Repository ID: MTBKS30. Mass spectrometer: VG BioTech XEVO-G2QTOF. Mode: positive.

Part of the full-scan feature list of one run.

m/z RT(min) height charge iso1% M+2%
112.519 8.65 2.8e2 - - -
182.962 8.65 1.6e2 - - -
148.058 8.65 1.7e2 - - -
113.016 8.65 2.3e2 - - -
281.251 8.66 1.3e2 - - -
171.145 8.66 1.2e2 - - -
224.164 8.66 3.0e2 - - -
131.533 8.66 1.6e2 - - -
493.242 8.67 2.4e2 - - -
227.201 8.67 2.0e2 - - -
472.305 8.67 3.0e2 1 38 -
438.280 8.68 2.2e2 1 27 -
142.122 8.68 1.8e2 - - -
169.088 8.68 1.3e2 - - -
469.257 8.68 1.5e2 - - -
449.103 8.69 1.2e2 - - -
437.268 8.69 5.5e2 - - -
297.248 8.69 1.3e2 - - -
279.236 8.69 3.2e2 - - -
169.084 8.69 1.4e2 - - -
251.199 8.71 1.8e2 - - -
113.016 8.71 2.7e2 - - -
190.956 8.71 1.4e2 - - -
449.679 8.72 2.5e2 - - -
156.990 8.73 1.9e2 - - -
438.275 8.74 1.4e2 - - -
153.128 8.74 1.4e2 - - -
335.197 8.74 1.3e2 - - -
279.232 8.74 3.4e2 - - -
184.981 8.74 2.2e2 - - -
149.930 8.74 1.3e2 - - -
158.963 8.75 2.5e2 - - -
186.980 8.75 1.7e2 - - -
139.991 8.76 2.1e2 - - -
109.523 8.76 1.7e2 - - -
297.241 8.76 1.6e2 - - -
455.279 8.76 2.7e2 - - -
163.042 8.76 1.8e2 - - -
227.200 8.76 1.2e2 - - -
337.211 8.76 1.2e2 - - -
111.521 8.79 4.9e2 - - -
94.043 8.79 1.7e2 - - -
130.048 8.79 1.5e2 - - -
450.178 8.79 1.4e2 - - -
184.989 8.80 2.9e2 - - -
281.247 8.80 2.9e2 - - -
195.992 8.80 1.5e2 - - -
141.983 8.80 1.5e2 - - -
91.503 8.81 2.6e2 - - -
90.510 8.81 2.3e2 - - -
113.017 8.81 2.2e2 - - -
149.933 8.81 1.4e2 - - -
130.051 8.81 1.3e2 - - -
223.991 8.81 1.7e2 - - -
449.105 8.81 1.2e2 - - -
437.269 8.81 3.2e2 - - -
163.038 8.81 2.6e2 - - -
110.018 8.82 2.5e2 - - -
186.952 8.82 1.2e2 - - -
147.931 8.82 1.9e2 - - -
335.206 8.82 1.3e2 - - -
224.163 8.83 2.4e2 - - -
297.238 8.83 1.8e2 - - -
169.086 8.83 1.4e2 - - -
112.520 8.83 2.6e2 - - -
186.980 8.83 2.2e2 - - -
451.247 8.84 3.3e2 - - -
91.507 8.84 1.4e2 - - -
156.990 8.85 1.4e2 - - -
186.984 8.85 2.6e2 - - -
224.160 8.85 2.0e2 - - -
190.958 8.85 1.4e2 - - -
158.961 8.86 2.9e2 - - -
195.993 8.86 1.2e2 - - -
149.928 8.87 1.4e2 - - -
151.034 8.87 1.4e2 - - -
279.231 8.88 2.2e2 - - -
111.521 8.88 3.9e2 - - -
223.989 8.88 2.3e2 - - -
110.022 8.88 1.4e2 - - -
142.123 8.89 1.4e2 - - -
113.018 8.89 2.3e2 - - -
153.134 8.89 1.5e2 - - -
131.533 8.90 1.5e2 - - -
102.034 8.90 1.2e2 - - -
224.162 8.90 1.2e2 - - -
213.182 8.91 1.5e2 - - -
94.044 8.91 1.4e2 - - -
151.035 8.91 1.4e2 - - -
112.517 8.92 1.9e2 - - -
156.992 8.92 1.7e2 - - -
140.994 8.93 2.6e2 - - -
335.199 8.93 1.5e2 - - -
186.987 8.93 1.6e2 - - -
165.982 8.94 1.3e2 - - -
297.239 8.94 2.0e2 - - -
141.984 8.94 2.0e2 - - -
113.017 8.97 2.6e2 - - -
353.204 8.97 1.3e2 - - -
281.252 8.98 1.7e2 - - -
149.929 8.98 1.6e2 - - -
184.985 8.98 5.0e2 - - -
297.245 8.99 2.0e2 - - -
91.503 8.99 1.6e2 - - -
457.184 8.99 3.6e2 2 40 -
241.215 8.99 1.3e2 - - -
279.230 9.00 2.5e2 - - -
255.233 9.00 1.4e2 - - -
188.959 9.01 1.7e2 - - -
195.992 9.01 1.4e2 - - -
184.989 9.01 5.7e2 - - -
94.045 9.01 1.8e2 - - -
158.964 9.02 2.1e2 - - -
141.982 9.02 1.9e2 - - -
90.500 9.02 1.6e2 - - -
140.990 9.02 1.3e2 - - -
169.083 9.02 1.2e2 - - -
213.185 9.02 1.2e2 - - -
223.986 9.02 1.9e2 - - -
297.235 9.02 1.7e2 - - -
130.049 9.02 1.7e2 - - -
265.217 9.02 1.3e2 - - -
498.318 9.02 1.4e2 - - -
353.214 9.02 1.4e2 - - -
184.985 9.03 4.7e2 - - -
163.039 9.03 1.9e2 - - -
190.957 9.03 1.3e2 - - -
112.519 9.04 3.1e2 - - -
223.990 9.04 2.5e2 - - -
139.991 9.04 2.1e2 - - -
131.532 9.04 1.7e2 - - -
457.181 9.04 4.3e2 - - -
140.996 9.04 2.3e2 - - -
279.228 9.04 2.0e2 - - -
171.151 9.04 1.6e2 - - -
297.240 9.05 2.7e2 - - -
163.041 9.06 2.2e2 - - -
255.233 9.06 1.4e2 - - -
284.326 9.06 1.3e2 - - -
148.061 9.06 1.9e2 - - -
457.188 9.07 1.9e2 - - -
213.190 9.07 1.3e2 - - -
478.292 9.07 3.6e2 - - -
113.017 9.07 2.5e2 - - -
147.931 9.07 1.7e2 - - -
169.086 9.07 1.6e2 - - -
130.051 9.08 1.7e2 - - -
91.506 9.08 2.4e2 - - -
457.194 9.08 1.9e2 - - -
110.023 9.08 1.2e2 - - -
151.034 9.08 1.3e2 - - -
190.958 9.09 1.5e2 - - -
456.685 9.09 3.8e2 - - -
149.930 9.09 1.5e2 - - -
99.079 9.09 1.2e2 - - -
158.962 9.10 2.5e2 - - -
478.288 9.10 3.4e2 - - -
521.347 9.10 2.8e2 - - -
479.294 9.10 1.8e2 - - -
156.992 9.11 1.6e2 - - -
456.690 9.11 3.0e2 - - -
90.509 9.11 1.9e2 - - -
110.019 9.14 2.8e2 - - -
141.983 9.14 1.4e2 - - -
255.226 9.14 1.3e2 - - -
110.022 9.14 1.5e2 - - -
163.039 9.15 2.1e2 - - -
223.985 9.15 1.6e2 - - -
91.500 9.15 1.2e2 - - -
224.160 9.16 2.9e2 - - -
224.165 9.16 2.9e2 - - -
182.962 9.16 1.3e2 - - -
130.048 9.17 1.2e2 - - -
112.520 9.17 1.9e2 - - -
456.677 9.17 1.4e2 - - -
158.962 9.17 2.3e2 - - -
153.128 9.17 1.5e2 - - -
190.962 9.17 1.4e2 - - -
335.262 9.17 1.3e2 - - -
223.986 9.18 2.2e2 - - -
497.318 9.18 1.3e2 - - -
110.019 9.19 2.8e2 - - -
354.269 9.19 2.2e2 - - -
94.044 9.19 2.0e2 - - -
553.274 9.19 3.3e2 - - -
532.336 9.19 1.3e2 - - -
176.091 9.19 1.4e2 - - -
297.239 9.20 1.7e2 - - -
140.995 9.20 1.6e2 - - -
281.243 9.20 1.9e2 - - -
279.226 9.20 2.0e2 - - -
142.990 9.21 1.5e2 - - -
130.051 9.21 1.4e2 - - -
190.954 9.21 1.3e2 - - -
353.265 9.22 4.6e2 - - -
224.162 9.22 3.3e2 - - -
139.985 9.22 2.9e2 - - -
255.229 9.22 2.3e2 - - -
94.044 9.22 1.4e2 - - -
141.986 9.22 1.3e2 - - -
